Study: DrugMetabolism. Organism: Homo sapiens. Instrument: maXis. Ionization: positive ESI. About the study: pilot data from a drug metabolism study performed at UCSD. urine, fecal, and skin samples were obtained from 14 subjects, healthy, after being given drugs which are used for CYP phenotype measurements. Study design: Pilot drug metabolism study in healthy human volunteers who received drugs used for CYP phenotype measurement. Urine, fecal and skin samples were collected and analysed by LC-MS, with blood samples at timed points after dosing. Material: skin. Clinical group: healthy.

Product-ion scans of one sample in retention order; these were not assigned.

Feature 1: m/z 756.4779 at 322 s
89.055[97] / 133.084[162] / 166.088[157] / 177.110[155]
221.135[106] / 311.293[999] / 312.298[168] / 387.265[92]
734.441[97] / 753.106[89] / 753.498[86] / 754.113[220]
754.448[183] / 754.779[127]

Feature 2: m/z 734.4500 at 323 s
89.055[26] / 133.082[27] / 177.113[16] / 221.142[12]
232.129[16] / 311.296[150] / 312.299[30] / 365.258[10]
727.119[17] / 727.460[11] / 731.483[13] / 732.463[121]
732.795[152] / 734.449[999]

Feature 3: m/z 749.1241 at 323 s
133.085[31] / 144.074[18] / 166.088[26] / 177.109[19]
221.133[14] / 276.155[19] / 311.294[136] / 312.299[24]
734.095[14] / 745.496[14] / 745.821[15] / 747.135[103]
747.475[115] / 749.124[999]

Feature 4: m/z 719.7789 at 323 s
133.082[51] / 144.074[25] / 177.111[47] / 232.128[17]
254.144[16] / 276.157[16] / 311.296[231] / 312.298[35]
716.493[32] / 717.432[23] / 717.511[40] / 717.788[77]
718.123[104] / 719.773[999]

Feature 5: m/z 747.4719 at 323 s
89.058[88] / 133.084[207] / 144.076[209] / 188.102[178]
217.104[110] / 232.130[91] / 311.293[999] / 312.300[180]
720.102[104] / 731.425[91] / 741.460[103] / 744.517[110]
745.503[274] / 747.472[424]

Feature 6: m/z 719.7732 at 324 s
89.054[22] / 133.083[33] / 166.088[27] / 177.110[21]
311.294[166] / 312.298[41] / 716.454[43] / 716.491[34]
716.960[28] / 717.468[31] / 717.504[35] / 717.785[133]
718.118[146] / 719.773[999]

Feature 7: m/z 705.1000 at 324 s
89.056[40] / 133.083[30] / 144.074[15] / 177.111[20]
188.101[23] / 221.140[20] / 311.294[183] / 312.300[41]
343.249[13] / 365.137[24] / 697.774[18] / 703.113[85]
703.445[94] / 705.098[999]

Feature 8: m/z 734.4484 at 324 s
89.055[35] / 133.083[39] / 166.087[84] / 177.110[38]
188.103[55] / 210.115[40] / 311.295[189] / 312.292[52]
705.441[26] / 719.790[27] / 731.490[51] / 732.459[165]
732.795[134] / 734.449[999]

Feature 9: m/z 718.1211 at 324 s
89.057[133] / 133.083[204] / 144.075[82] / 166.090[117]
188.100[97] / 232.133[114] / 265.154[98] / 283.262[168]
311.294[933] / 312.293[193] / 714.398[104] / 715.495[465]
716.458[999] / 718.119[494]

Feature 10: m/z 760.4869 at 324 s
188.102[31] / 283.257[28] / 311.290[30] / 704.765[98]
705.098[69] / 705.438[67] / 705.774[42] / 746.445[29]
749.986[26] / 757.509[31] / 758.008[148] / 758.510[119]
758.571[49] / 760.488[999]

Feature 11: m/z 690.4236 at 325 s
89.055[21] / 133.083[38] / 144.075[14] / 166.090[17]
177.112[13] / 232.131[17] / 276.158[17] / 311.296[165]
312.299[40] / 687.458[16] / 687.501[12] / 688.434[118]
688.770[95] / 690.422[999]

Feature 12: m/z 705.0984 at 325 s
89.054[19] / 133.083[40] / 177.112[18] / 188.105[20]
210.112[18] / 311.294[231] / 312.296[60] / 337.102[25]
365.135[33] / 698.096[16] / 701.436[16] / 703.114[105]
703.449[172] / 705.097[999]

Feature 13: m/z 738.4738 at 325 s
309.274[21] / 366.140[24] / 690.085[29] / 719.774[26]
734.450[41] / 734.782[95] / 735.115[56] / 735.442[34]
735.513[126] / 735.555[47] / 735.994[111] / 736.520[125]
736.905[29] / 738.471[999]

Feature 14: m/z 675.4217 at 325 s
89.057[28] / 133.082[35] / 166.089[23] / 177.111[28]
210.115[28] / 232.130[24] / 311.296[228] / 312.296[40]
365.140[22] / 672.462[26] / 673.430[30] / 673.484[43]
673.756[68] / 675.413[999]

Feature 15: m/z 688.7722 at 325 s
133.084[176] / 177.111[85] / 188.102[100] / 210.115[106]
221.137[99] / 232.126[66] / 276.161[63] / 311.293[999]
312.296[198] / 682.759[72] / 683.095[96] / 683.429[63]
685.438[74] / 688.772[610]

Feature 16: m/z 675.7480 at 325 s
89.055[21] / 133.082[24] / 144.075[25] / 177.109[29]
311.295[128] / 343.249[20] / 365.137[22] / 672.436[98]
672.937[85] / 673.440[40] / 673.478[41] / 673.759[88]
674.097[129] / 675.747[999]

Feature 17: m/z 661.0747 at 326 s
89.055[46] / 133.084[29] / 166.089[18] / 177.110[43]
188.102[18] / 232.125[19] / 276.154[21] / 311.295[197]
312.302[33] / 653.410[18] / 659.084[64] / 659.413[60]
659.478[19] / 661.070[999]

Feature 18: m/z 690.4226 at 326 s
89.058[21] / 117.088[19] / 133.084[62] / 144.076[33]
166.086[35] / 188.106[34] / 276.154[18] / 311.295[179]
312.300[40] / 687.378[18] / 687.497[58] / 688.439[106]
688.767[102] / 690.423[999]

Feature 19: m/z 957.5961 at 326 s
87.038[7] / 133.085[27] / 144.077[9] / 177.111[12]
188.107[7] / 311.296[117] / 312.299[16] / 925.078[6]
953.480[5] / 953.630[10] / 954.073[6] / 955.119[113]
955.623[119] / 957.595[999]

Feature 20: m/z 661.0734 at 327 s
89.056[49] / 133.084[65] / 144.075[81] / 166.091[39]
188.102[29] / 232.127[57] / 254.141[52] / 311.293[240]
312.291[44] / 657.447[36] / 659.082[47] / 659.419[101]
659.475[74] / 661.070[999]

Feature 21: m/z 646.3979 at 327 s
89.056[63] / 124.081[28] / 133.082[32] / 155.097[32]
166.088[57] / 177.112[54] / 188.101[37] / 311.294[275]
312.295[52] / 337.102[33] / 643.460[49] / 644.405[34]
644.743[38] / 646.396[999]

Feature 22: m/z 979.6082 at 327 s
133.084[37] / 311.295[98] / 312.302[43] / 946.621[24]
947.128[18] / 947.605[30] / 975.598[44] / 975.690[52]
976.563[43] / 976.695[26] / 977.129[113] / 977.631[111]
978.076[28] / 979.608[999]

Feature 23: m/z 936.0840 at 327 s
89.055[12] / 117.086[7] / 133.085[11] / 177.111[10]
311.293[95] / 312.300[24] / 902.578[6] / 931.647[11]
932.562[15] / 932.665[12] / 933.103[110] / 933.607[175]
934.107[90] / 936.083[999]

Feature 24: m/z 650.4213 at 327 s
89.057[15] / 133.083[34] / 311.293[19] / 337.106[148]
338.111[20] / 632.049[19] / 639.437[20] / 639.934[41]
646.734[68] / 647.061[56] / 647.471[593] / 647.942[87]
648.472[317] / 650.422[999]

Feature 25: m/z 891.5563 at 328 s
89.058[9] / 133.082[12] / 177.110[18] / 311.295[77]
312.295[24] / 880.562[11] / 887.517[22] / 887.640[37]
888.531[13] / 888.588[9] / 888.642[26] / 889.080[88]
889.578[83] / 891.557[999]

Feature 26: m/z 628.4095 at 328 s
133.085[20] / 166.090[18] / 177.109[24] / 221.136[11]
232.130[18] / 295.212[12] / 298.166[15] / 305.156[11]
311.301[44] / 545.398[17] / 617.916[21] / 625.930[51]
626.439[29] / 628.408[999]

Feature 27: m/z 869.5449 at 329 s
89.057[13] / 133.085[15] / 177.109[13] / 311.299[87]
312.297[32] / 837.023[8] / 837.536[7] / 859.059[9]
865.605[22] / 866.515[7] / 866.606[10] / 867.063[99]
867.570[104] / 869.544[999]

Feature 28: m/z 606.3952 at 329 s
89.054[25] / 133.087[13] / 177.112[25] / 309.279[14]
311.285[12] / 365.140[17] / 602.698[18] / 603.039[49]
603.314[48] / 603.445[458] / 603.920[40] / 604.314[37]
604.447[197] / 606.396[999]

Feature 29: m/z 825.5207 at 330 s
133.082[24] / 144.075[11] / 177.109[18] / 210.115[15]
311.296[111] / 312.302[30] / 493.334[13] / 814.529[10]
821.577[21] / 822.552[14] / 822.855[13] / 823.040[79]
823.542[93] / 825.518[999]

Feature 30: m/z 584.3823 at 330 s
89.056[28] / 133.085[39] / 144.072[23] / 149.054[25]
166.089[44] / 177.111[31] / 311.293[24] / 439.252[22]
501.379[85] / 558.023[32] / 581.386[44] / 581.909[36]
582.384[41] / 584.380[999]

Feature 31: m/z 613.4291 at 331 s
189.109[8] / 207.028[8] / 227.128[12] / 277.218[10]
299.063[11] / 317.179[17] / 355.062[12] / 423.322[8]
595.542[11] / 610.411[13] / 611.422[38] / 611.476[15]
611.893[12] / 613.428[999]

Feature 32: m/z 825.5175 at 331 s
117.090[24] / 221.139[23] / 252.134[21] / 311.295[136]
312.303[31] / 424.311[22] / 523.365[25] / 821.561[52]
821.670[24] / 822.552[23] / 822.596[37] / 823.036[120]
823.545[168] / 825.516[999]

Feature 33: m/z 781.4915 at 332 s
311.266[19] / 311.298[80] / 312.308[30] / 337.102[37]
481.276[15] / 737.463[17] / 770.486[15] / 777.550[35]
778.500[18] / 778.544[21] / 779.015[47] / 779.393[15]
779.509[68] / 781.493[999]

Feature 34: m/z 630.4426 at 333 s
81.027[445] / 115.072[235] / 117.089[736] / 157.103[370]
175.132[385] / 186.123[999] / 215.147[504] / 233.174[432]
255.156[235] / 273.190[439] / 425.371[247] / 621.420[313]
627.443[839] / 628.451[320]

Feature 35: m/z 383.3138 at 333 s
121.099[20] / 135.112[14] / 173.133[15] / 177.133[16]
189.169[15] / 191.179[19] / 242.973[14] / 243.206[14]
303.272[15] / 325.198[17] / 338.344[37] / 361.191[14]
381.324[25] / 383.316[999]

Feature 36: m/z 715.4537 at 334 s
117.085[38] / 133.080[37] / 177.054[45] / 311.294[90]
312.301[58] / 337.103[46] / 467.318[55] / 711.544[92]
712.456[32] / 712.554[74] / 712.973[46] / 713.477[132]
713.532[46] / 715.455[999]

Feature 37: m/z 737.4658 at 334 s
133.083[54] / 209.078[56] / 248.164[48] / 311.299[224]
337.104[91] / 365.135[140] / 366.147[58] / 734.514[88]
734.568[55] / 734.986[66] / 735.396[588] / 735.471[169]
735.532[83] / 737.463[999]

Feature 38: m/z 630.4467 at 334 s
81.026[375] / 117.087[289] / 175.130[295] / 186.125[999]
215.142[790] / 233.174[429] / 244.167[564] / 273.186[323]
302.208[501] / 389.254[306] / 425.374[289] / 563.376[441]
627.443[661] / 628.467[289]

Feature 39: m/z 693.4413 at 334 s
166.090[44] / 177.116[66] / 243.136[35] / 311.294[116]
312.292[36] / 338.107[45] / 689.496[43] / 689.521[52]
690.519[54] / 690.958[55] / 691.367[664] / 691.462[162]
691.559[34] / 693.437[999]

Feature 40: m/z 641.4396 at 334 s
186.123[30] / 287.046[29] / 325.160[32] / 337.108[29]
369.237[25] / 447.300[26] / 602.458[31] / 638.420[45]
638.514[67] / 639.390[39] / 639.426[43] / 639.484[28]
639.530[24] / 641.446[999]

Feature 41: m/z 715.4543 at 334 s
117.087[70] / 233.186[96] / 241.211[83] / 311.291[178]
319.232[76] / 448.326[74] / 450.251[72] / 633.452[224]
634.458[89] / 712.537[322] / 712.973[106] / 713.449[213]
713.545[163] / 715.456[999]

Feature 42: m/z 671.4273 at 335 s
133.085[60] / 177.107[50] / 227.129[46] / 311.297[161]
339.227[54] / 507.420[79] / 589.432[56] / 668.453[55]
668.509[104] / 668.957[82] / 669.405[139] / 669.455[182]
669.524[598] / 671.428[999]

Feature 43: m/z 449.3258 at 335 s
119.083[99] / 125.050[59] / 228.146[66] / 314.712[65]
357.292[63] / 393.358[66] / 400.365[59] / 402.346[79]
411.360[142] / 430.379[104] / 431.309[70] / 447.317[88]
447.344[74] / 449.324[999]

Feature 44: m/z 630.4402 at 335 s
115.072[361] / 117.087[321] / 133.083[187] / 243.157[279]
311.301[184] / 331.233[189] / 389.254[192] / 425.378[194]
447.290[179] / 627.396[999] / 627.453[259] / 627.903[680]
628.406[197] / 628.454[197]

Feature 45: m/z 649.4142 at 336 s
108.080[32] / 253.108[33] / 311.293[38] / 334.183[34]
337.104[996] / 338.108[125] / 361.242[37] / 646.378[33]
646.445[39] / 646.498[50] / 646.931[41] / 647.438[140]
647.535[37] / 649.412[999]

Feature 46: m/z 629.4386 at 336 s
81.026[57] / 117.085[76] / 175.132[52] / 185.116[185]
186.120[85] / 214.135[102] / 215.144[60] / 311.297[73]
371.105[52] / 626.412[95] / 626.457[91] / 626.911[55]
627.400[999] / 627.907[751]

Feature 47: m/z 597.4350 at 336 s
95.081[23] / 167.145[30] / 209.079[26] / 233.075[26]
257.073[22] / 261.135[47] / 280.237[40] / 311.289[30]
521.251[27] / 539.281[98] / 595.345[999] / 595.409[80]
595.862[23] / 597.432[942]

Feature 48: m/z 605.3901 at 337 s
117.085[74] / 149.129[40] / 175.096[45] / 180.183[38]
277.151[45] / 291.195[37] / 311.297[196] / 365.136[45]
411.357[65] / 602.436[156] / 602.869[39] / 603.328[44]
603.465[158] / 605.389[999]

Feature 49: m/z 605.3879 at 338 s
87.039[79] / 177.106[43] / 311.302[57] / 365.136[105]
411.351[57] / 546.334[43] / 589.423[58] / 594.392[76]
602.393[47] / 602.451[78] / 602.905[104] / 603.383[51]
603.454[93] / 605.388[999]

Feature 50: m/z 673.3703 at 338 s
339.227[188] / 365.136[114] / 407.202[180] / 507.417[135]
617.309[99] / 669.527[250] / 670.461[588] / 670.523[709]
670.756[155] / 670.952[588] / 671.427[305] / 671.476[474]
671.515[409] / 673.374[999]

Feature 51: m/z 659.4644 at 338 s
117.089[301] / 157.107[236] / 186.121[267] / 215.146[458]
244.174[378] / 273.188[210] / 371.235[229] / 389.258[278]
656.071[370] / 656.421[412] / 656.487[244] / 657.074[290]
657.421[530] / 657.493[999]

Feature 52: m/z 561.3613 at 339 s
123.075[55] / 149.095[37] / 207.131[44] / 208.008[29]
263.259[30] / 266.142[30] / 283.156[30] / 311.298[99]
337.247[32] / 496.121[49] / 558.379[41] / 559.390[79]
559.845[35] / 561.362[999]

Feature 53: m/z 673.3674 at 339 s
341.230[64] / 341.689[60] / 407.205[158] / 464.308[62]
669.498[89] / 670.452[999] / 670.525[236] / 670.758[237]
670.956[877] / 671.082[285] / 671.460[533] / 671.533[319]
671.758[163] / 673.373[576]

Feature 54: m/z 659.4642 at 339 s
117.086[665] / 157.103[258] / 175.131[392] / 186.124[544]
215.147[375] / 233.173[228] / 656.073[610] / 656.413[999]
656.478[279] / 656.743[516] / 657.085[258] / 657.420[288]
657.491[859] / 659.458[209]

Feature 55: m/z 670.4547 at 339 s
175.131[38] / 197.000[30] / 339.232[54] / 340.231[53]
507.411[97] / 508.400[38] / 634.442[33] / 651.503[50]
667.106[31] / 667.458[129] / 667.503[152] / 668.432[114]
668.492[83] / 670.455[999]

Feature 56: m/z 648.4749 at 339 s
99.077[91] / 108.082[142] / 117.087[260] / 137.105[174]
146.108[75] / 166.129[107] / 175.132[347] / 233.173[195]
291.204[85] / 319.221[97] / 337.104[999] / 338.106[149]
645.484[129] / 646.449[81]

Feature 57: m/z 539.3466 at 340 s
167.104[42] / 197.082[48] / 215.085[52] / 227.073[59]
301.260[58] / 326.127[53] / 423.369[97] / 497.219[42]
497.274[44] / 536.615[278] / 537.381[350] / 537.434[80]
537.620[66] / 539.348[999]

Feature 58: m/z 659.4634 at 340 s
81.027[263] / 117.087[483] / 175.131[403] / 186.124[631]
215.143[274] / 233.177[300] / 244.166[496] / 447.295[272]
621.420[242] / 656.072[272] / 656.405[607] / 656.744[385]
657.488[999] / 659.464[276]

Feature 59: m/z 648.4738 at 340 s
87.040[302] / 108.083[458] / 115.071[262] / 117.087[326]
137.105[371] / 146.102[228] / 166.127[533] / 175.130[999]
204.154[305] / 233.175[588] / 262.193[262] / 291.214[266]
337.104[943] / 645.469[213]

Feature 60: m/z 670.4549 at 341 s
244.161[24] / 271.079[26] / 337.102[41] / 339.227[56]
507.416[57] / 508.416[26] / 651.520[25] / 667.455[80]
667.507[66] / 667.973[27] / 668.107[37] / 668.455[63]
668.509[36] / 670.453[999]

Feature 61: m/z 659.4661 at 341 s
117.089[693] / 175.135[320] / 186.123[405] / 215.145[999]
244.167[478] / 273.186[264] / 291.223[211] / 331.230[171]
389.252[175] / 447.293[358] / 505.330[264] / 656.079[186]
657.426[322] / 657.491[839]

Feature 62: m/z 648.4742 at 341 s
108.083[209] / 117.089[483] / 137.102[322] / 157.119[107]
166.127[171] / 175.130[212] / 195.148[133] / 204.151[255]
233.174[244] / 337.105[999] / 338.107[163] / 645.432[146]
645.489[127] / 646.475[122]

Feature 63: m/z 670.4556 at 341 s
313.281[31] / 339.214[34] / 339.233[41] / 507.415[31]
508.417[25] / 567.403[24] / 667.457[56] / 667.512[82]
667.797[34] / 667.956[40] / 668.117[36] / 668.471[58]
668.516[56] / 670.456[999]

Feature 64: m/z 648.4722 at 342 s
99.077[157] / 101.091[94] / 108.083[251] / 115.073[132]
117.085[339] / 137.107[212] / 166.127[106] / 175.132[220]
204.149[91] / 233.173[231] / 291.213[99] / 337.105[999]
338.104[126] / 645.485[148]

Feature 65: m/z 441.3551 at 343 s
137.131[32] / 175.146[25] / 179.143[27] / 193.114[26]
233.090[27] / 394.009[25] / 421.357[26] / 423.327[56]
424.344[27] / 425.338[63] / 427.346[37] / 438.339[39]
439.353[105] / 441.356[999]

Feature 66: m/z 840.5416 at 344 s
133.085[47] / 227.201[92] / 228.199[25] / 358.261[30]
459.316[37] / 836.485[28] / 836.578[196] / 836.672[28]
837.520[213] / 838.024[236] / 838.521[83] / 838.568[138]
839.034[74] / 840.540[999]

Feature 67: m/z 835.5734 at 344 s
227.168[48] / 227.202[117] / 257.154[35] / 265.188[36]
311.294[60] / 377.211[43] / 397.334[37] / 505.358[74]
672.930[43] / 831.550[140] / 832.546[63] / 832.595[89]
833.589[387] / 835.577[999]

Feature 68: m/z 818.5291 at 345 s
217.114[24] / 227.198[118] / 353.305[30] / 365.138[36]
380.283[39] / 815.506[293] / 815.584[78] / 816.004[95]
816.048[153] / 816.377[27] / 816.511[100] / 816.558[118]
817.012[75] / 818.528[999]

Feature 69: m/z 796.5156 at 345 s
89.055[31] / 133.084[34] / 210.118[22] / 227.201[39]
337.106[28] / 353.302[32] / 459.324[37] / 792.556[98]
793.498[58] / 793.546[53] / 793.994[52] / 794.030[84]
794.539[122] / 796.513[999]

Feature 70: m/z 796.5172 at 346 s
227.198[165] / 276.151[72] / 353.306[348] / 354.312[64]
425.335[67] / 427.353[131] / 445.379[97] / 463.327[66]
792.557[66] / 793.497[282] / 794.034[136] / 794.481[105]
794.540[142] / 796.518[999]

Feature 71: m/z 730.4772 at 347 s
117.089[17] / 133.084[25] / 137.106[13] / 166.091[11]
177.110[9] / 188.106[14] / 221.135[14] / 719.457[10]
719.996[9] / 727.457[20] / 727.999[58] / 728.408[9]
728.499[63] / 730.476[999]

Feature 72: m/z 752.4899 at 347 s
133.085[26] / 188.103[23] / 210.117[18] / 221.130[15]
227.205[16] / 254.144[15] / 441.372[20] / 744.375[15]
749.469[93] / 749.969[63] / 750.009[75] / 750.509[57]
750.970[29] / 752.489[999]

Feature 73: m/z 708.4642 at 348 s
89.053[9] / 133.084[18] / 137.102[8] / 177.112[14]
188.101[13] / 210.121[8] / 227.201[9] / 233.176[10]
365.135[27] / 697.447[7] / 705.469[19] / 705.981[85]
706.489[62] / 708.464[999]

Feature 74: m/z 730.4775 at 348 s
108.084[23] / 133.081[41] / 166.086[20] / 166.131[27]
227.198[24] / 233.177[34] / 505.330[21] / 719.489[24]
719.990[23] / 727.466[38] / 727.531[37] / 727.989[85]
728.495[71] / 730.476[999]

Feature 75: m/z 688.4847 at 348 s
117.088[36] / 133.082[20] / 175.134[31] / 177.112[41]
186.121[44] / 215.143[30] / 244.164[35] / 273.186[31]
389.247[29] / 686.451[999] / 686.952[832]

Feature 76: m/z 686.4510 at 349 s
89.056[22] / 117.088[26] / 133.084[19] / 175.131[37]
186.124[50] / 215.144[37] / 221.139[16] / 244.165[41]
273.186[37] / 389.250[16] / 563.375[21] / 683.971[65]
684.474[47] / 686.451[999]

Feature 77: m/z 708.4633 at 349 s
133.084[30] / 233.176[20] / 298.166[22] / 365.136[140]
366.137[36] / 651.338[22] / 697.968[19] / 705.453[30]
705.497[29] / 705.944[48] / 706.001[58] / 706.486[72]
706.956[19] / 708.465[999]

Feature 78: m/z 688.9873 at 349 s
117.088[30] / 175.133[30] / 186.122[42] / 215.143[38]
244.165[25] / 447.294[24] / 686.450[999] / 686.952[739]
687.452[315]

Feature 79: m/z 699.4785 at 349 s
87.038[22] / 108.082[22] / 117.087[18] / 175.127[18]
177.111[17] / 186.126[23] / 337.109[27] / 696.491[17]
696.976[28] / 697.390[17] / 697.502[33] / 697.547[27]
697.978[40] / 699.476[999]

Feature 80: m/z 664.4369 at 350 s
85.098[8] / 89.054[8] / 133.081[13] / 166.090[12]
177.113[13] / 188.106[8] / 325.199[8] / 331.174[7]
653.454[15] / 653.948[8] / 661.451[8] / 661.954[42]
662.451[35] / 664.437[999]

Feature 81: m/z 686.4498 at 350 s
81.026[71] / 115.069[61] / 117.088[97] / 157.101[83]
175.132[51] / 186.123[169] / 214.138[69] / 215.143[80]
233.174[76] / 243.156[52] / 244.165[50] / 683.942[59]
684.454[107] / 686.450[999]

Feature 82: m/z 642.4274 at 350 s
89.057[16] / 108.083[19] / 117.086[13] / 124.081[14]
133.083[37] / 176.137[17] / 177.112[36] / 291.188[13]
325.200[14] / 631.420[13] / 639.482[15] / 639.942[38]
640.451[28] / 642.423[999]

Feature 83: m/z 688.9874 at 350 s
115.073[111] / 157.100[63] / 175.134[81] / 185.115[74]
186.123[268] / 214.138[73] / 215.147[85] / 244.167[64]
389.248[68] / 447.296[67] / 621.421[64] / 686.450[999]
686.951[757] / 687.452[297]

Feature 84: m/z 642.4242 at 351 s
133.083[17] / 166.087[11] / 175.127[14] / 177.114[15]
325.193[10] / 337.104[10] / 631.435[11] / 631.946[16]
639.411[10] / 639.454[12] / 639.945[31] / 640.393[12]
640.446[37] / 642.424[999]

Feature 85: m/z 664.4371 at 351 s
117.088[22] / 133.081[31] / 175.121[27] / 238.142[22]
337.101[26] / 421.244[25] / 429.283[21] / 467.810[23]
654.441[26] / 661.394[39] / 661.457[51] / 661.965[31]
662.443[97] / 664.438[999]

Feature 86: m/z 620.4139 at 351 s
133.083[30] / 393.971[43] / 413.975[39] / 415.971[29]
455.985[34] / 475.994[42] / 477.991[67] / 540.006[214]
541.014[28] / 558.018[61] / 617.457[35] / 617.932[37]
618.438[33] / 620.411[999]

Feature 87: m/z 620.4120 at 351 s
269.935[24] / 289.941[27] / 331.953[26] / 393.969[37]
413.975[23] / 455.989[31] / 475.993[45] / 477.988[72]
540.006[165] / 558.017[67] / 617.479[22] / 617.934[42]
618.436[45] / 620.411[999]

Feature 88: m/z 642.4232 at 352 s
87.039[33] / 108.083[42] / 115.070[51] / 117.087[80]
137.111[28] / 175.132[68] / 483.369[27] / 638.539[28]
639.436[32] / 639.477[27] / 639.952[43] / 640.411[27]
640.510[41] / 642.425[999]

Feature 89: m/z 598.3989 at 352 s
133.084[19] / 177.110[15] / 217.190[6] / 221.135[13]
232.128[8] / 281.241[7] / 552.274[7] / 587.407[17]
588.434[6] / 595.383[8] / 595.421[7] / 595.915[19]
596.426[15] / 598.397[999]

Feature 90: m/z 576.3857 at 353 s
89.057[22] / 102.067[18] / 133.083[33] / 155.098[21]
261.105[17] / 277.215[25] / 439.257[18] / 559.477[25]
561.485[28] / 565.386[32] / 573.447[18] / 573.899[27]
574.406[27] / 576.384[999]

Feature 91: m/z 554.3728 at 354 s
83.078[25] / 177.103[20] / 189.113[21] / 239.143[25]
239.235[32] / 249.221[22] / 277.216[27] / 295.225[48]
551.269[31] / 551.478[19] / 551.631[91] / 552.385[18]
552.634[27] / 554.373[999]
